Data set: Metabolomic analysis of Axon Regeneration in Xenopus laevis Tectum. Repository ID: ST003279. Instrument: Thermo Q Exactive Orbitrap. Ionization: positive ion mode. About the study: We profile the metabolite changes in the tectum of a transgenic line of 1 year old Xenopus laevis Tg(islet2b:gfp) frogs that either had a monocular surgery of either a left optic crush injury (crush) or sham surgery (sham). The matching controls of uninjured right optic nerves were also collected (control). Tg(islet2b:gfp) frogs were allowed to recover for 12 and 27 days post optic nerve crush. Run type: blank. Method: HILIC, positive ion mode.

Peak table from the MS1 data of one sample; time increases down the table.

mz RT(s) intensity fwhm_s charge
255.1554 176 4.9e4 5 -
409.1813 176 4.7e4 5 -
217.1036 177 3.3e5 5 -
118.0860 177 2.8e5 5 -
273.1658 177 2.4e5 5 1
118.1224 177 2.1e5 5 -
240.1793 177 2.0e5 5 1
261.1295 177 1.9e5 7 -
208.1170 177 1.8e5 5 1
195.1483 177 1.6e5 5 1
127.1226 177 1.3e5 5 -
203.1745 177 1.2e5 5 -
195.1219 177 1.1e5 5 -
193.1327 177 1.1e5 5 -
215.1244 177 1.1e5 5 -
155.1172 177 1.1e5 5 -
132.1014 177 1.0e5 5 -
144.9815 177 9.7e4 4 -
251.1841 177 9.1e4 5 -
270.2778 177 8.2e4 5 -
119.1176 177 7.2e4 5 -
148.0961 177 6.8e4 5 -
173.0777 177 5.9e4 5 -
129.1382 177 4.7e4 5 -
183.1614 177 4.5e4 5 -
86.0967 178 3.5e5 4 -
88.1123 179 3.3e5 3 -
87.1000 179 7.8e4 3 -
87.1000 186 1.7e5 4 -
103.0947 186 1.1e5 4 -
111.0915 187 3.5e5 4 1
130.1586 187 3.4e5 5 -
228.2676 187 3.3e5 5 1
118.0860 187 3.3e5 4 -
263.0877 187 3.2e5 5 1
217.1037 187 2.8e5 5 1
118.1224 187 2.3e5 4 -
208.1170 187 2.3e5 5 -
195.1484 187 2.3e5 5 1
182.1896 187 2.2e5 5 1
305.1555 187 2.2e5 6 -
273.1659 187 2.2e5 5 1
346.3087 187 2.1e5 5 1
261.1296 187 1.8e5 5 1
337.1447 187 1.7e5 5 1
155.1172 187 1.6e5 5 -
285.2888 187 1.5e5 5 1
240.1794 187 1.5e5 4 1
155.1536 187 1.5e5 5 1
258.2779 187 1.5e5 5 1
127.1226 187 1.4e5 5 -
153.1380 187 1.4e5 5 -
318.2777 187 1.4e5 5 1
203.1745 187 1.3e5 4 -
193.1327 187 1.3e5 4 1
314.3037 187 1.3e5 5 -
328.2313 187 1.3e5 5 1
79.9900 187 1.2e5 4 -
242.2831 187 1.2e5 5 1
277.1128 187 1.2e5 5 -
326.3765 187 1.2e5 6 1
270.2779 187 1.1e5 5 1
114.1275 187 9.8e4 5 -
195.1219 187 9.5e4 4 -
116.1068 187 9.4e4 4 -
312.2881 187 9.1e4 5 -
368.4233 187 9.1e4 6 1
251.1841 187 9.0e4 5 -
348.3244 187 8.7e4 5 1
132.1014 187 8.5e4 5 -
158.1533 187 8.4e4 5 -
212.1483 187 8.2e4 5 -
378.1961 187 7.6e4 5 1
296.2932 187 7.4e4 4 1
222.1690 187 7.4e4 5 -
91.0543 187 7.1e4 4 -
119.1176 187 6.9e4 4 -
148.0962 187 6.8e4 5 -
270.3141 187 6.8e4 5 -
255.1555 187 6.8e4 5 -
372.2574 187 6.7e4 8 1
210.1326 187 6.4e4 5 -
173.0777 187 6.4e4 4 -
365.1554 187 6.0e4 4 -
143.1173 187 5.7e4 5 -
172.1688 187 5.5e4 5 -
230.2468 187 5.5e4 5 -
374.3398 187 5.1e4 5 1
228.2312 187 4.9e4 5 -
239.1478 187 4.7e4 4 -
129.1382 187 4.7e4 5 -
409.1814 187 4.6e4 4 -
144.1377 187 4.5e4 5 -
641.3631 187 4.5e4 4 -
286.3090 187 4.5e4 5 -
324.1495 188 1.6e5 4 -
285.3286 188 1.2e5 4 1
313.1969 188 1.1e5 5 -
215.1244 188 1.0e5 4 -
144.9815 188 9.4e4 5 -
296.2417 188 8.3e4 5 -
250.2002 188 7.1e4 4 -
336.2726 188 6.9e4 5 1
312.3610 188 5.8e4 5 -
416.2834 188 4.5e4 8 -
102.1277 192 3.2e5 4 -
87.0999 192 3.1e5 3 -
97.0761 192 3.1e5 3 1
95.0604 192 2.8e5 3 -
87.0919 192 2.0e5 4 -
103.0947 192 1.6e5 3 -
101.1073 192 1.5e5 3 -
94.0652 192 9.0e4 4 -
89.1156 192 6.5e4 3 -
90.0915 192 5.5e4 4 -
108.0806 192 5.3e4 4 -
130.1585 192 3.9e5 4 1
299.3122 192 3.8e5 4 1
111.0915 192 3.7e5 4 1
263.0876 192 3.7e5 4 -
228.2675 192 3.5e5 4 1
69.0452 192 3.3e5 4 -
118.0860 192 2.9e5 3 -
217.1036 192 2.8e5 4 -
353.1435 192 2.8e5 4 1
273.1659 192 2.6e5 4 1
118.1224 192 2.4e5 4 1
324.1495 192 2.4e5 4 1
346.3086 192 2.3e5 4 1
195.1483 192 2.3e5 4 1
79.9900 192 2.3e5 4 -
81.0450 192 2.1e5 4 -
313.3196 192 2.0e5 4 1
123.0787 192 1.9e5 4 1
261.1295 192 1.9e5 4 -
155.1172 192 1.7e5 4 -
208.1170 192 1.7e5 4 -
285.2886 192 1.7e5 4 -
337.1446 192 1.7e5 4 1
314.3036 192 1.6e5 4 1
361.3638 192 1.6e5 4 1
258.2778 192 1.5e5 4 1
318.2776 192 1.5e5 4 1
127.1226 192 1.5e5 4 -
153.1379 192 1.4e5 4 -
378.1961 192 1.4e5 4 1
328.2312 192 1.3e5 4 1
203.1745 192 1.3e5 3 -
240.1794 192 1.3e5 4 -
271.2730 192 1.3e5 4 1
326.3764 192 1.3e5 4 -
277.1127 192 1.3e5 4 1
270.2778 192 1.3e5 4 1
312.2880 192 1.2e5 4 1
299.3043 192 1.2e5 4 -
313.1968 192 1.2e5 4 1
132.1014 192 1.0e5 3 -
116.1067 192 9.8e4 3 -
144.9815 192 9.7e4 3 -
296.2931 192 9.5e4 3 1
348.3243 192 9.5e4 4 1
296.2417 192 9.4e4 4 -
193.1327 192 9.1e4 4 -
215.1244 192 8.9e4 4 -
493.3110 192 8.1e4 4 -
143.1173 192 8.1e4 4 -
212.1482 192 8.0e4 4 -
336.2726 192 8.0e4 4 -
251.1840 192 7.9e4 4 -
331.2073 192 7.9e4 4 -
222.1689 192 7.5e4 4 -
250.2001 192 7.3e4 4 -
372.2572 192 7.1e4 4 -
270.3141 192 7.1e4 4 1
312.3608 192 6.9e4 4 1
365.1554 192 6.7e4 3 -
91.0542 192 6.6e4 4 -
522.3168 192 6.4e4 4 -
255.1554 192 6.3e4 4 -
597.3368 192 6.2e4 3 1
148.0961 192 6.1e4 4 -
320.2930 192 6.1e4 4 1
228.2311 192 6.0e4 4 -
119.1176 192 6.0e4 3 -
321.1292 192 6.0e4 3 -
371.0904 192 5.8e4 4 -
409.1813 192 5.7e4 3 -
195.1218 192 5.6e4 4 -
230.2467 192 5.6e4 4 -
564.3563 192 5.4e4 4 1
212.1999 192 5.4e4 4 -
537.3371 192 5.3e4 4 1
472.3608 192 5.3e4 4 1
172.1688 192 5.2e4 5 -
374.3397 192 5.1e4 4 -
144.1376 192 5.1e4 4 -
129.1382 192 5.1e4 4 -
233.0775 192 5.0e4 4 -
330.3137 192 4.8e4 3 -
316.3195 192 4.8e4 4 -
